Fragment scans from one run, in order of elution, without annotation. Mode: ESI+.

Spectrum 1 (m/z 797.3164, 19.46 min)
172.926; 35
343.288; 35
345.203; 42
355.050; 38
401.280; 51
453.092; 999
454.134; 149
591.270; 37
647.272; 31
685.210; 32
699.409; 134
700.466; 73
741.293; 50
742.303; 23

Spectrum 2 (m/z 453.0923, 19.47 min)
98.923; 230
111.134; 151
113.004; 75
125.125; 73
126.956; 75
139.021; 63
140.931; 81
154.929; 171
168.963; 41
172.900; 747
211.061; 36
355.011; 999
356.102; 205
435.159; 68

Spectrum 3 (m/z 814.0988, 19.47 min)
453.095; 23
795.330; 367
796.378; 254
797.249; 999
799.251; 24

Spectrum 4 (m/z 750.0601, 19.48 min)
366.163; 31
368.230; 383
406.336; 23
663.045; 25
664.175; 21
671.424; 29
730.268; 27
731.419; 48
733.095; 999
734.208; 125
748.322; 66

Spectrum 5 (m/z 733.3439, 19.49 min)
172.960; 47
182.926; 52
196.975; 43
210.890; 37
337.267; 37
339.083; 300
340.164; 65
355.124; 101
357.065; 988
358.184; 217
435.209; 102
453.142; 999
454.157; 166
635.256; 89

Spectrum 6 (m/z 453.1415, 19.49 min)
99.012; 269
111.109; 132
113.107; 61
125.121; 118
126.964; 59
139.178; 83
141.064; 121
153.034; 55
155.126; 84
172.914; 892
183.136; 78
355.064; 999
356.232; 135
435.204; 76

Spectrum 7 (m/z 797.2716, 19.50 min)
173.066; 37
343.218; 54
345.271; 39
355.093; 47
401.196; 54
453.053; 999
454.042; 182
591.266; 28
647.316; 28
685.272; 31
699.389; 136
700.460; 55
741.267; 52

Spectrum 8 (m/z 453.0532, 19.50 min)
97.114; 78
98.986; 271
111.109; 130
125.101; 120
127.100; 65
139.113; 58
141.067; 90
155.021; 135
173.018; 913
182.998; 57
197.035; 54
355.063; 999
356.102; 202
435.068; 51

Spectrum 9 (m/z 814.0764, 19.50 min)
453.144; 32
795.216; 437
796.506; 382
797.294; 999

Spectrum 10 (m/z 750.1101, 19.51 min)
366.187; 25
367.325; 43
368.234; 517
731.325; 49
733.168; 999
734.235; 117
748.190; 44

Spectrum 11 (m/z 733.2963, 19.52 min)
155.129; 37
172.949; 39
183.203; 38
197.036; 31
337.246; 38
339.126; 331
340.242; 64
355.027; 87
357.133; 882
358.144; 149
435.055; 113
453.001; 999
454.114; 184
635.099; 61

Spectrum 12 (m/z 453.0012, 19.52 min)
99.045; 291
111.050; 86
113.129; 47
124.991; 147
127.113; 65
141.073; 66
153.106; 47
155.097; 144
172.911; 999
210.953; 70
298.988; 57
355.056; 825
356.158; 106
435.107; 81

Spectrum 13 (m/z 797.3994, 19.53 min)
172.888; 35
343.192; 41
345.216; 52
355.027; 45
401.250; 57
453.155; 999
454.165; 169
591.083; 37
605.027; 22
647.103; 24
685.266; 27
699.316; 152
700.363; 67
741.240; 45

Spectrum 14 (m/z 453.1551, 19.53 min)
97.066; 62
98.893; 201
111.135; 116
113.113; 52
125.093; 102
127.017; 48
141.069; 52
155.024; 111
168.926; 42
172.901; 741
183.021; 72
355.048; 999
356.154; 218
435.133; 67

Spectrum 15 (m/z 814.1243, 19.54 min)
453.200; 26
539.294; 20
794.616; 26
795.221; 280
796.243; 187
797.297; 999
799.212; 25

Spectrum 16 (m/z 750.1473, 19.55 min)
366.157; 40
367.084; 49
368.226; 639
406.180; 43
731.126; 59
732.558; 156
733.227; 999
734.119; 164
748.253; 39

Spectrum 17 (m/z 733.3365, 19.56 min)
154.983; 35
168.992; 30
172.915; 46
183.142; 26
337.234; 31
339.098; 356
340.126; 63
355.058; 110
357.139; 979
358.227; 160
435.201; 107
453.068; 999
454.130; 205
635.268; 65

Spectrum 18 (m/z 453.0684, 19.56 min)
97.101; 119
98.969; 292
111.028; 179
113.124; 140
125.108; 62
127.021; 84
140.944; 109
154.900; 189
168.889; 67
172.916; 999
196.946; 69
355.022; 991
356.173; 327
435.222; 76

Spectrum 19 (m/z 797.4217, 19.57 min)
172.919; 36
343.325; 42
345.264; 45
355.038; 51
401.210; 57
453.073; 999
454.083; 212
577.125; 27
591.173; 39
647.210; 38
685.215; 25
699.369; 130
700.446; 75
741.207; 48

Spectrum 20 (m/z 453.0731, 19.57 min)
97.066; 67
98.966; 201
111.007; 135
113.087; 54
125.072; 65
127.127; 68
139.038; 57
155.033; 159
173.001; 758
182.918; 57
196.933; 39
355.064; 999
356.057; 166
435.123; 61

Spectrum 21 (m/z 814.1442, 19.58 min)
453.147; 27
539.186; 33
794.261; 27
795.296; 325
796.362; 217
797.276; 999

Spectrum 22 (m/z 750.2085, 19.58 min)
367.070; 24
368.274; 659
671.171; 25
731.147; 61
733.150; 999
734.091; 167
748.206; 44

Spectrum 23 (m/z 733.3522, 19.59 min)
155.033; 29
169.146; 27
173.049; 46
337.260; 38
339.108; 401
340.241; 55
354.974; 87
356.651; 118
357.253; 758
358.217; 173
435.125; 111
453.043; 999
454.164; 202
635.116; 52

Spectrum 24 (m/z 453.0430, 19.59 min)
98.930; 334
111.104; 245
113.068; 65
126.973; 71
140.950; 79
154.914; 158
168.984; 74
172.948; 999
183.018; 100
197.107; 70
225.097; 50
355.060; 940
356.174; 167
435.120; 79

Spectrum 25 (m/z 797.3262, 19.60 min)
173.005; 37
343.150; 35
345.333; 57
355.091; 45
401.244; 44
453.104; 999
454.069; 186
591.074; 42
647.148; 27
685.169; 31
699.375; 134
700.374; 70
741.155; 50

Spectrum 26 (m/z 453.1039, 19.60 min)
97.080; 71
98.976; 238
111.148; 121
113.097; 63
127.099; 67
139.136; 67
140.863; 68
153.124; 51
154.990; 133
172.905; 716
182.963; 60
197.008; 55
355.044; 999
356.194; 158

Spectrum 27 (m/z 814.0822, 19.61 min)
453.134; 43
475.157; 39
539.246; 47
794.598; 32
795.286; 335
796.465; 332
797.266; 999

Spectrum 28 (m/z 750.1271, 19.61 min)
367.176; 23
368.202; 386
406.399; 23
671.391; 29
689.152; 21
730.385; 23
731.200; 56
733.152; 999
734.180; 137
748.162; 27

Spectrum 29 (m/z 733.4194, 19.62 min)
169.020; 37
172.936; 59
197.071; 30
210.996; 30
337.258; 35
339.014; 330
340.189; 62
355.076; 91
357.082; 875
358.242; 178
435.220; 111
453.079; 999
454.077; 207
635.287; 66

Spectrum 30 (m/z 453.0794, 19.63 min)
98.930; 185
111.123; 141
113.087; 41
125.084; 73
127.104; 79
139.019; 45
140.819; 67
155.089; 107
168.930; 55
172.953; 999
182.889; 39
224.940; 78
355.041; 814
356.125; 168

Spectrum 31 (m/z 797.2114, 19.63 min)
172.890; 30
343.218; 37
345.196; 49
355.028; 37
401.281; 53
453.088; 999
454.111; 161
591.089; 38
647.044; 30
685.237; 29
699.431; 131
700.374; 54
741.293; 55

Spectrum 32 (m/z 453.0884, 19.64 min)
97.114; 79
98.967; 206
110.990; 103
113.140; 51
125.089; 76
127.144; 65
138.994; 56
141.067; 50
155.008; 93
172.875; 686
183.104; 48
354.997; 999
356.139; 158
435.063; 54

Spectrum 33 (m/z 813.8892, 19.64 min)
453.136; 86
454.063; 26
475.070; 99
538.620; 52
539.254; 100
552.299; 25
734.327; 24
735.468; 71
736.430; 26
794.323; 72
795.303; 985
796.414; 635
797.250; 999
811.300; 71

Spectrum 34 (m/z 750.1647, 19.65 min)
366.309; 21
367.673; 60
368.306; 451
663.096; 28
731.325; 27
733.131; 999
734.100; 120
748.350; 45

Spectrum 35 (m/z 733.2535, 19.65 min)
169.097; 28
173.052; 63
183.104; 33
337.291; 41
339.024; 324
340.174; 43
355.066; 110
357.059; 886
358.222; 181
435.273; 111
453.057; 999
454.025; 207
635.202; 67
636.186; 25

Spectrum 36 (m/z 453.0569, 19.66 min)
98.953; 275
111.073; 133
112.900; 67
125.010; 92
127.121; 47
139.141; 51
140.962; 60
154.996; 178
172.930; 999
182.984; 73
196.821; 48
299.029; 52
355.157; 920
356.085; 137

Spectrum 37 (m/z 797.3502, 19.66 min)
173.022; 35
343.214; 40
345.205; 40
355.118; 43
401.328; 53
453.124; 999
454.135; 164
591.108; 35
647.160; 23
685.014; 24
699.346; 105
700.352; 69
741.226; 39
742.257; 21

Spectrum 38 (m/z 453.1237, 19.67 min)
97.110; 68
98.991; 210
111.133; 121
125.095; 72
127.014; 67
140.948; 62
155.031; 104
169.058; 56
173.035; 786
183.185; 45
197.041; 58
355.117; 999
356.186; 188
435.126; 71

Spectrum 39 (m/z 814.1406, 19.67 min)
453.033; 40
475.202; 37
539.114; 67
735.538; 34
794.622; 40
795.292; 340
796.546; 442
797.351; 999

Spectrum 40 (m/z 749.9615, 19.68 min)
319.213; 28
365.174; 32
366.110; 32
367.154; 59
368.203; 213
406.262; 55
475.099; 35
671.504; 39
730.314; 57
731.424; 83
732.404; 113
733.172; 999
734.295; 253
748.258; 65

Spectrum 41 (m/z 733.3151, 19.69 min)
155.111; 43
173.075; 65
183.062; 32
197.117; 36
339.024; 347
340.116; 57
355.160; 91
357.058; 880
358.162; 190
435.074; 109
436.126; 30
453.030; 999
454.094; 258
635.161; 79

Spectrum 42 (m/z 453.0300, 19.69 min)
98.984; 328
111.045; 130
125.069; 120
126.967; 68
139.159; 65
141.073; 60
153.175; 86
155.029; 174
169.096; 59
172.895; 999
337.281; 57
355.083; 927
356.146; 176
435.148; 58

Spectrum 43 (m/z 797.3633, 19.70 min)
172.974; 33
343.190; 38
345.126; 42
355.008; 38
401.248; 54
453.075; 999
454.156; 154
591.199; 49
647.212; 27
685.250; 26
699.395; 119
700.416; 65
741.283; 49

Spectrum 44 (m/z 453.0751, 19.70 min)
97.019; 85
98.978; 176
111.063; 129
113.128; 79
125.067; 98
127.052; 85
141.011; 100
155.056; 94
168.954; 60
172.952; 803
183.024; 62
354.992; 999
356.191; 154
435.164; 53

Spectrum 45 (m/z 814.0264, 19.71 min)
453.082; 36
475.155; 46
539.018; 135
540.195; 31
735.314; 42
795.140; 473
796.382; 374
797.397; 999
811.198; 27

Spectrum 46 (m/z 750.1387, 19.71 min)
365.002; 21
366.053; 32
367.206; 22
368.269; 471
406.414; 32
475.085; 45
672.501; 29
730.135; 43
731.220; 45
733.075; 999
734.184; 150
748.199; 67

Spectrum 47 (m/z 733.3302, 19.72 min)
154.926; 35
172.878; 53
182.906; 40
196.791; 29
337.131; 36
339.104; 300
340.166; 49
355.079; 101
357.142; 669
358.137; 145
435.131; 122
453.093; 999
454.122; 202
635.220; 90

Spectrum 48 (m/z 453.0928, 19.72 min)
99.004; 265
111.132; 185
113.068; 67
126.897; 77
139.069; 58
141.092; 74
154.923; 158
172.968; 999
183.103; 50
197.039; 52
211.024; 42
355.023; 944
356.192; 321
435.047; 60

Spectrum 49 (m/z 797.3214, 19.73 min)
172.965; 29
343.218; 45
345.281; 50
355.042; 40
401.199; 43
453.061; 999
454.110; 180
591.184; 38
685.210; 34
699.468; 131
700.424; 67
741.174; 56
742.263; 25

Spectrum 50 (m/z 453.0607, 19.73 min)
98.944; 217
111.128; 116
113.007; 61
125.039; 96
127.074; 81
138.931; 39
141.167; 48
152.930; 52
155.068; 107
169.097; 47
173.037; 744
355.066; 999
356.110; 177
435.207; 62

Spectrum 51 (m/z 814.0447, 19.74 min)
453.120; 44
475.083; 58
537.831; 25
539.148; 154
540.302; 39
794.789; 119
795.512; 391
796.355; 284
797.270; 999
811.172; 22

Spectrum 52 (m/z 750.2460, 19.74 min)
367.172; 33
368.214; 706
475.309; 31
730.144; 25
731.104; 67
733.178; 999
734.217; 107
748.418; 66

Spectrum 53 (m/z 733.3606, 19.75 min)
168.968; 51
173.014; 63
183.061; 32
196.935; 35
339.121; 315
340.093; 80
355.073; 116
357.078; 916
358.176; 201
435.230; 111
436.233; 28
453.125; 999
454.113; 207
635.331; 85

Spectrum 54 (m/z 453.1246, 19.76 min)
98.966; 268
111.144; 158
113.006; 48
127.020; 77
141.042; 64
155.123; 127
169.062; 61
173.004; 968
183.135; 76
196.861; 45
210.962; 32
355.125; 999
356.208; 214
435.228; 40

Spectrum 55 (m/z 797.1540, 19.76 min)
173.010; 31
343.210; 43
345.209; 41
355.101; 38
401.212; 51
453.106; 999
454.085; 134
591.090; 39
647.172; 24
685.220; 28
699.287; 147
700.445; 58
741.089; 45

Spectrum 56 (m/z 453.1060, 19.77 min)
97.022; 77
99.011; 211
111.104; 116
113.140; 55
127.153; 45
139.018; 43
140.920; 52
153.066; 47
154.988; 112
168.954; 44
172.982; 743
183.012; 39
355.028; 999
356.149; 122

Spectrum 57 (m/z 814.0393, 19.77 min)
453.138; 41
475.097; 72
537.113; 24
538.547; 66
539.196; 162
540.206; 71
735.349; 30
736.372; 34
794.835; 112
795.444; 408
796.404; 358
797.296; 999
811.201; 29

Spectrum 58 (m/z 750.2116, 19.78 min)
366.056; 24
368.207; 628
406.200; 23
475.137; 39
663.220; 21
730.360; 26
731.419; 28
733.143; 999
734.140; 94
748.279; 58

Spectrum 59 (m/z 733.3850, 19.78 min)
168.871; 34
172.991; 51
183.021; 30
196.947; 33
211.103; 32
339.075; 319
340.185; 75
355.057; 107
357.097; 917
358.281; 167
435.147; 125
453.013; 999
454.086; 261
635.026; 59

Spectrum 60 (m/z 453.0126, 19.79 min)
98.995; 248
111.096; 163
113.074; 93
125.142; 47
127.091; 98
140.973; 51
154.981; 140
168.968; 48
173.006; 999
173.886; 30
197.069; 36
355.083; 940
356.063; 194
435.189; 46

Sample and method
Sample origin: Natronocalculus amylovorans
MS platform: LTQ XL
Study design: Intact polar lipids of halo(alkali)philic archaea from hypersaline lakes were profiled, one run per strain. The design is a survey of lipid composition across species, with no experimental treatment.
Setting: hypersaline lake isolate
Material: archaeal biomass lipid extract
Title: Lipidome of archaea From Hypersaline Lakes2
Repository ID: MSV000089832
